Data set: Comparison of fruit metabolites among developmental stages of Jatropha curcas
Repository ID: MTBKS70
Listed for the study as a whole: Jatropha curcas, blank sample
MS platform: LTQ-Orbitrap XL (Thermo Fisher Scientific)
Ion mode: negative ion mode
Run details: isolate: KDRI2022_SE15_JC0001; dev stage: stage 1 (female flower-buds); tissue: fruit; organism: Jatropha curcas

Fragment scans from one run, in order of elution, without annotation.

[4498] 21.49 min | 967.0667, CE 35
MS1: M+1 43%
301.233   14, 479.106   4, 531.159   7, 631.002   5, 633.200   8, 743.066   4, 752.898   4, 753.715   3, 863.725   4, 876.732   9,
904.878   23, 907.151   3, 922.967   8, 931.031   14, 933.807   4, 935.022   35, 948.799   100

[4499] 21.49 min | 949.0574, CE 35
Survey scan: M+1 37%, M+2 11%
299.039   9, 600.934   2, 885.045   4, 902.795   5, 912.786   73, 930.758   100

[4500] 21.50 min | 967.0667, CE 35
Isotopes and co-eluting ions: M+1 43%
273.076   4, 300.913   4, 311.134   4, 314.079   6, 357.344   5, 384.355   6, 451.183   6, 634.049   6, 650.942   3, 826.652   3,
846.668   7, 886.805   4, 887.931   4, 905.085   8, 905.861   31, 919.179   6, 924.298   9, 934.840   16, 935.529   15, 936.233   3,
948.743   24, 949.866   100

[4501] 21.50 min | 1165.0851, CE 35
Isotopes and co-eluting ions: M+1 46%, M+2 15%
395.942   50, 433.000   94, 731.375   38, 797.034   41, 874.946   58, 911.033   38, 951.279   55, 985.185   84, 990.722   100, 1012.370   50,
1049.370   100, 1102.773   32, 1131.915   83, 1147.051   53

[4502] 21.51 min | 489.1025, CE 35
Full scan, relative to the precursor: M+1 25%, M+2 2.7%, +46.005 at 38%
155.011   3, 163.109   14, 168.957   53, 173.002   8, 192.993   5, 307.143   2, 319.193   13, 325.062   100, 337.032   27, 343.046   69,
470.970   3

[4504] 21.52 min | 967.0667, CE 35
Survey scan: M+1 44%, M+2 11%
412.883   4, 517.275   5, 613.980   8, 633.378   6, 685.356   5, 718.208   9, 725.285   9, 797.843   5, 829.081   6, 886.783   7,
902.973   9, 904.111   8, 904.866   24, 907.345   8, 913.206   8, 914.688   4, 923.043   9, 932.642   6, 933.828   5, 934.919   43,
948.688   100, 949.504   8

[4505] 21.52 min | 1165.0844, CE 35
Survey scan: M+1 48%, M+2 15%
575.129   22, 606.973   24, 910.120   83, 948.915   54, 950.655   100, 984.825   74, 986.974   21, 1012.928   20, 1026.847   22, 1036.336   37,
1041.215   16, 1096.524   37, 1121.237   63, 1127.791   18, 1133.001   33, 1142.936   66, 1146.276   69, 1147.109   26

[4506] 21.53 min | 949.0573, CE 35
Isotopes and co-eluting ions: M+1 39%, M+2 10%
299.018   8, 601.101   3, 884.846   3, 902.862   6, 912.808   71, 930.718   100

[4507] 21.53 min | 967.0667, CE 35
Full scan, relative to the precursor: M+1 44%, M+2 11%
271.070   3, 300.979   15, 329.191   5, 447.492   4, 596.319   3, 615.047   3, 660.167   8, 798.062   5, 800.079   4, 806.091   7,
843.140   3, 847.105   3, 848.069   13, 906.065   12, 908.181   3, 920.704   3, 923.014   3, 923.767   6, 934.899   20, 936.351   3,
948.952   37, 949.896   100

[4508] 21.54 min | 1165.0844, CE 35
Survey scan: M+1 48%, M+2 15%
755.120   21, 910.829   20, 911.650   45, 930.602   19, 931.893   32, 934.002   28, 967.017   25, 977.585   18, 981.587   30, 983.797   47,
984.929   31, 985.854   18, 1015.101   18, 1039.317   43, 1049.286   27, 1071.768   25, 1078.059   100, 1103.982   26, 1120.979   27, 1133.478   67,
1146.987   83, 1148.014   65

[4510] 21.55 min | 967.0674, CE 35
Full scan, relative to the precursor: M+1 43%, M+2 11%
299.309   7, 301.114   9, 301.932   6, 315.009   9, 394.140   5, 505.849   5, 595.154   7, 602.447   8, 633.312   5, 635.146   13,
651.285   4, 737.226   8, 748.641   12, 815.265   6, 829.212   14, 887.117   6, 895.132   5, 904.982   13, 916.629   5, 922.855   26,
934.844   40, 948.702   100

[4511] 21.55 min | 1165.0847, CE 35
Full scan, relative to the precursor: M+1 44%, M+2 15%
515.044   27, 569.186   37, 604.153   28, 627.399   62, 736.172   21, 827.352   19, 896.912   44, 912.969   19, 949.165   26, 958.678   52,
985.102   100, 986.474   33, 1074.092   26, 1088.399   36, 1102.536   26, 1108.234   62, 1121.066   55

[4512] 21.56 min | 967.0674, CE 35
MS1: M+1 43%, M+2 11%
301.797   3, 316.022   5, 465.939   4, 476.145   6, 588.409   6, 756.139   4, 780.370   8, 800.360   6, 841.919   4, 846.985   4,
876.907   4, 877.724   6, 883.170   11, 887.176   3, 904.993   8, 905.791   7, 923.219   4, 931.641   22, 934.643   3, 939.383   8,
949.631   100, 951.557   5

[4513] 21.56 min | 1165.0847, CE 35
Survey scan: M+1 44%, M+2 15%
436.999   18, 670.947   19, 803.936   24, 868.063   16, 872.610   15, 892.925   35, 911.378   32, 941.917   17, 949.743   37, 984.836   100,
985.918   63, 993.178   46, 995.264   26, 1029.961   25, 1037.563   16, 1041.040   29, 1045.274   31, 1103.470   36, 1105.774   18, 1121.503   62,
1146.826   29, 1149.908   32

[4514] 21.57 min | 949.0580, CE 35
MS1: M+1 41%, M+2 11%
298.962   10, 316.972   2, 601.072   4, 884.938   2, 894.656   3, 902.855   10, 912.275   11, 912.876   71, 930.691   100

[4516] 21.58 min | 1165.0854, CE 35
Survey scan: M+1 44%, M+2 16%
442.149   22, 495.235   14, 498.122   25, 655.020   18, 732.752   24, 825.086   15, 888.654   14, 933.048   16, 940.870   15, 950.885   20,
984.972   100, 992.819   51, 1003.013   20, 1013.627   38, 1088.753   14, 1102.836   38, 1120.474   66, 1121.345   26, 1128.700   23, 1136.708   23,
1146.553   31, 1148.499   19

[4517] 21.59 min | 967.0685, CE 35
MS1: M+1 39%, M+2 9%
299.040   8, 317.044   5, 445.978   4, 483.221   5, 632.755   7, 708.903   3, 755.511   4, 797.322   9, 799.109   5, 815.181   6,
874.912   4, 886.960   8, 904.467   19, 905.144   13, 913.118   6, 916.800   5, 921.201   5, 930.872   18, 933.802   6, 934.738   46,
935.436   19, 948.741   100

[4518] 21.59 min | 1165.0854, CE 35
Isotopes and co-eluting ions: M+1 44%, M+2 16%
680.431   19, 749.849   13, 877.104   12, 933.863   23, 941.357   22, 948.987   26, 949.654   15, 965.650   15, 967.098   18, 985.228   100,
1002.985   15, 1005.833   38, 1013.095   17, 1053.689   14, 1069.028   33, 1077.896   22, 1088.646   18, 1091.267   13, 1121.854   16, 1129.862   15,
1145.721   33, 1147.744   18

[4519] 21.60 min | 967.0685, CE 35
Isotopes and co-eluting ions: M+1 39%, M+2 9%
299.972   7, 579.146   8, 614.549   8, 628.110   12, 694.898   8, 741.377   10, 777.818   9, 780.647   7, 791.674   16, 797.469   15,
812.304   6, 816.300   6, 847.063   8, 868.983   10, 875.116   11, 887.622   7, 903.773   8, 905.842   40, 923.851   8, 936.936   17,
949.050   100, 949.968   91

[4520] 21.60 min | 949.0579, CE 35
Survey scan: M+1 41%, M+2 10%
298.969   9, 601.063   2, 884.873   4, 894.804   4, 902.815   5, 912.697   66, 930.688   100

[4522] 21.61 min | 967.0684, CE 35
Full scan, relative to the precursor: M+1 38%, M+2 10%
301.178   11, 302.118   4, 441.425   8, 443.911   10, 451.029   6, 602.721   7, 615.495   4, 633.132   11, 643.521   5, 726.654   5,
847.069   11, 886.729   8, 900.766   11, 904.910   36, 908.982   9, 923.121   10, 930.622   22, 934.758   25, 936.336   4, 948.606   100,
949.252   62, 957.558   10

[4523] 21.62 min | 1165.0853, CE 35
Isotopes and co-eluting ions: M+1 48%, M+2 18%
587.054   42, 740.249   22, 857.285   33, 941.340   25, 948.931   41, 1006.838   100, 1010.929   35, 1021.058   41, 1048.852   22, 1058.900   71,
1077.695   57, 1103.011   59, 1120.374   51, 1146.288   90, 1146.927   78

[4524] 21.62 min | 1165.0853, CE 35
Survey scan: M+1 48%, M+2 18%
653.603   14, 738.797   29, 765.904   30, 878.343   17, 893.141   17, 931.094   17, 985.189   26, 986.241   16, 1026.987   20, 1059.282   31,
1068.779   47, 1074.652   33, 1078.002   20, 1085.854   25, 1091.783   18, 1107.096   18, 1109.891   33, 1121.675   26, 1133.509   20, 1144.043   18,
1146.590   25, 1148.024   100

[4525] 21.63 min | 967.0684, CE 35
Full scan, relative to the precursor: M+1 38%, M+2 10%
587.127   5, 593.197   10, 604.189   8, 614.887   7, 629.068   10, 641.462   7, 745.585   5, 795.279   17, 797.939   9, 829.447   10,
874.584   5, 880.382   14, 881.090   5, 891.331   11, 896.276   5, 904.091   11, 906.037   10, 934.852   12, 937.120   26, 945.247   8,
948.908   14, 949.934   100

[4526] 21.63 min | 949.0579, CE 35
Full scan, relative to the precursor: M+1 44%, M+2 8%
299.029   9, 601.054   3, 884.909   3, 902.885   9, 912.775   75, 930.732   100

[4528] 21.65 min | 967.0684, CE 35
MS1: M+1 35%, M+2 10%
300.840   11, 331.371   4, 352.896   6, 444.862   4, 463.017   3, 496.763   12, 553.274   4, 601.004   8, 633.210   5, 682.993   4,
783.846   5, 796.921   5, 876.731   8, 889.096   12, 904.797   18, 905.913   7, 922.590   6, 930.970   4, 935.167   23, 939.194   10,
948.235   23, 948.942   100

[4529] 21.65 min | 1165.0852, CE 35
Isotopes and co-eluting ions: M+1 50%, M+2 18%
841.024   58, 861.065   48, 898.851   54, 930.969   35, 932.172   64, 939.254   29, 1011.162   32, 1012.960   25, 1044.622   28, 1067.751   35,
1076.846   62, 1088.617   90, 1101.850   84, 1103.830   45, 1120.982   100, 1147.140   32

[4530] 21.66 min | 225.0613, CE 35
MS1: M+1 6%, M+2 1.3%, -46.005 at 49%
179.054   100, 181.234   3, 207.018   12

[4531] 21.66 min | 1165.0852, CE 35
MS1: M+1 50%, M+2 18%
461.891   45, 610.294   50, 673.235   30, 793.443   30, 897.074   32, 934.107   26, 941.386   43, 949.696   52, 969.823   30, 984.608   40,
985.451   64, 1006.173   45, 1046.254   55, 1059.944   70, 1068.871   84, 1072.093   32, 1077.789   47, 1078.781   39, 1135.148   100, 1139.217   26,
1147.453   85, 1156.304   28

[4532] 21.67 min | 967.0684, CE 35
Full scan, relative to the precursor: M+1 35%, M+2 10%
329.083   20, 459.141   23, 465.793   11, 483.431   25, 513.339   13, 515.295   11, 633.049   15, 669.086   13, 695.310   20, 763.174   12,
781.333   13, 794.248   16, 804.889   17, 816.308   13, 869.002   33, 877.005   14, 878.102   11, 905.610   43, 935.838   12, 942.360   29,
948.949   32, 949.742   100

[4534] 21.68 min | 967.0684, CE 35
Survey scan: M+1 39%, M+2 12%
303.210   4, 477.390   6, 613.473   6, 615.094   6, 635.055   4, 689.108   6, 724.035   6, 772.969   6, 801.725   4, 821.028   5,
876.388   10, 877.206   9, 887.070   6, 894.096   5, 904.977   17, 912.898   6, 922.550   17, 930.710   12, 934.199   9, 935.059   13,
939.038   4, 948.716   100

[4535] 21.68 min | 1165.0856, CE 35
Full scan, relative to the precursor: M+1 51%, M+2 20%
635.197   30, 697.318   11, 841.189   11, 884.915   44, 900.910   11, 946.730   16, 951.170   20, 994.555   11, 1006.068   27, 1007.203   16,
1025.479   15, 1050.175   20, 1059.299   14, 1076.787   30, 1085.141   22, 1088.897   12, 1104.538   15, 1114.492   11, 1128.488   15, 1132.281   38,
1146.917   100, 1147.607   16

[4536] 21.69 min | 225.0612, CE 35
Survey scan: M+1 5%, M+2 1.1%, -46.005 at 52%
163.160   3, 165.103   4, 179.000   100, 181.201   6, 207.117   14

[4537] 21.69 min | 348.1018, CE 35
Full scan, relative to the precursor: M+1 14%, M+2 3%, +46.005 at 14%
207.038   100, 304.020   85

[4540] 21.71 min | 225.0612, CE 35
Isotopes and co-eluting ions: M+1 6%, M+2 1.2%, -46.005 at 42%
163.127   2, 165.037   5, 178.966   100, 181.188   7, 207.075   14

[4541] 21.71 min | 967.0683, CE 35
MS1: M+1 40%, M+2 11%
276.789   4, 301.158   3, 302.280   3, 317.171   6, 433.070   3, 489.033   3, 614.002   4, 635.778   6, 636.422   6, 651.237   11,
714.727   4, 745.278   6, 799.104   4, 877.009   6, 905.136   4, 906.938   12, 922.049   8, 931.124   13, 934.679   10, 945.505   7,
948.827   100, 949.534   11

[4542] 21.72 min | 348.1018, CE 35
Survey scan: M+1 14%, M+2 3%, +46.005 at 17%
207.143   100, 304.065   83

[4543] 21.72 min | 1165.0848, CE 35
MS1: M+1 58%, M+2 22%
407.327   11, 695.154   19, 710.297   9, 815.197   20, 816.009   14, 866.202   10, 931.282   11, 932.715   19, 948.796   30, 951.016   51,
982.978   9, 1003.024   10, 1042.401   11, 1070.841   9, 1077.052   10, 1085.012   10, 1093.283   27, 1114.577   10, 1120.734   49, 1128.415   26,
1133.020   14, 1146.785   100

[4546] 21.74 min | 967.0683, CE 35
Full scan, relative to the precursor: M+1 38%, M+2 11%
301.096   42, 326.945   10, 413.148   9, 445.237   5, 463.127   7, 496.279   7, 589.777   9, 607.252   8, 629.386   10, 635.246   7,
655.289   7, 715.297   12, 737.172   5, 780.595   10, 797.040   10, 876.098   12, 877.378   10, 904.489   33, 922.578   16, 931.070   12,
934.907   61, 948.890   100

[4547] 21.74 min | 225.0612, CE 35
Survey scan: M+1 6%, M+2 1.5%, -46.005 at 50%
165.110   4, 179.082   100, 181.085   10, 207.114   12

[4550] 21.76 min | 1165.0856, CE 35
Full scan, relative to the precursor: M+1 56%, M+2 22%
452.245   38, 575.208   15, 586.882   19, 793.261   23, 815.540   39, 856.995   23, 867.716   16, 930.852   23, 976.936   17, 982.971   18,
999.540   29, 1012.997   39, 1014.510   15, 1059.009   18, 1070.319   50, 1075.065   17, 1076.885   17, 1089.307   43, 1102.517   43, 1132.854   40,
1145.969   39, 1146.751   100

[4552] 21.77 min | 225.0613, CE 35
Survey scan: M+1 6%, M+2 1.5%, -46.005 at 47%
163.123   3, 165.072   6, 179.015   100, 181.094   14, 207.091   18

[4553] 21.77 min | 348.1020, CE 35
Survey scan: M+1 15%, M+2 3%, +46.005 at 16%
207.044   100, 304.050   91

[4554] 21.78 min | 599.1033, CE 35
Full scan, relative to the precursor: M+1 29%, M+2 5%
285.147   4, 309.096   7, 313.065   3, 327.086   7, 357.222   4, 429.084   86, 435.127   13, 447.043   100, 537.040   6, 555.094   2

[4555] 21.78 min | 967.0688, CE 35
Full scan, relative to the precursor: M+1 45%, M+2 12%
298.985   6, 300.840   6, 651.113   9, 653.375   6, 669.138   12, 677.371   10, 711.004   4, 757.281   5, 788.566   5, 798.911   9,
815.007   13, 837.630   4, 869.114   7, 875.229   5, 877.180   5, 886.598   4, 894.834   11, 901.576   10, 905.013   16, 934.895   25,
948.701   100, 949.519   8

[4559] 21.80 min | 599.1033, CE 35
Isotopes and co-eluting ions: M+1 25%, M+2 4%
285.179   5, 309.152   8, 313.115   3, 327.121   8, 357.077   4, 429.045   98, 435.196   15, 447.015   100, 537.001   8, 555.110   3

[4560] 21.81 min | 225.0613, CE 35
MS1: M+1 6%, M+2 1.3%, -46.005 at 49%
165.146   3, 179.038   100, 181.175   11, 207.118   13

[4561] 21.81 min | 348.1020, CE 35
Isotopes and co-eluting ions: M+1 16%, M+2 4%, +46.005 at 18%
207.106   100, 304.068   84

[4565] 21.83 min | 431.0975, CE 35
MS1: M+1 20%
311.076   100, 341.047   7

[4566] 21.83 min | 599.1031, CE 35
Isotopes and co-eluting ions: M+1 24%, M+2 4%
285.160   4, 309.055   7, 313.129   3, 327.166   8, 357.120   4, 429.119   91, 435.156   16, 447.024   100, 537.145   7, 555.097   3

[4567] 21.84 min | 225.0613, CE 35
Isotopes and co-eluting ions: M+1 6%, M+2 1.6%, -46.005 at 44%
163.104   3, 165.155   3, 178.973   100, 181.143   8, 207.086   14

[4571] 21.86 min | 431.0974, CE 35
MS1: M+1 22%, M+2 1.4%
311.073   100, 341.150   7

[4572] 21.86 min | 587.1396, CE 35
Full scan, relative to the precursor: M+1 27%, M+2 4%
203.240   2, 205.070   2, 245.115   8, 271.158   5, 289.101   100, 297.168   7, 315.053   10, 435.113   59, 441.119   6, 449.126   21,
461.102   4

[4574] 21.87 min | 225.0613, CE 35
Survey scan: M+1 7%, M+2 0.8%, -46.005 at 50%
163.168   2, 165.037   2, 179.066   100, 181.171   6, 207.140   14

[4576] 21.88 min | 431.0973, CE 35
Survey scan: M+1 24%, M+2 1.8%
311.098   100, 341.116   7

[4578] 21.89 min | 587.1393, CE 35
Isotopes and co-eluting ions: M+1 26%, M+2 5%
203.238   3, 245.091   7, 271.198   4, 289.098   100, 297.086   7, 315.072   10, 435.071   52, 441.038   5, 449.107   21, 461.129   4

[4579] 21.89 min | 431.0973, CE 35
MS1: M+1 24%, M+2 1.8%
311.231   32, 312.109   100, 342.177   7

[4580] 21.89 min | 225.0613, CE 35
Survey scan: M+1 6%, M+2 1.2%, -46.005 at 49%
165.091   3, 179.119   100, 181.182   5, 207.041   14

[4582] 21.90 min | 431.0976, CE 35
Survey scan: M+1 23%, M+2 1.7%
311.034   100, 341.040   7

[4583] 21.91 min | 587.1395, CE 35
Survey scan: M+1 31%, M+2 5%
203.147   3, 245.224   8, 271.158   4, 289.048   100, 297.168   8, 315.142   10, 435.095   48, 441.078   4, 449.192   21, 461.148   5
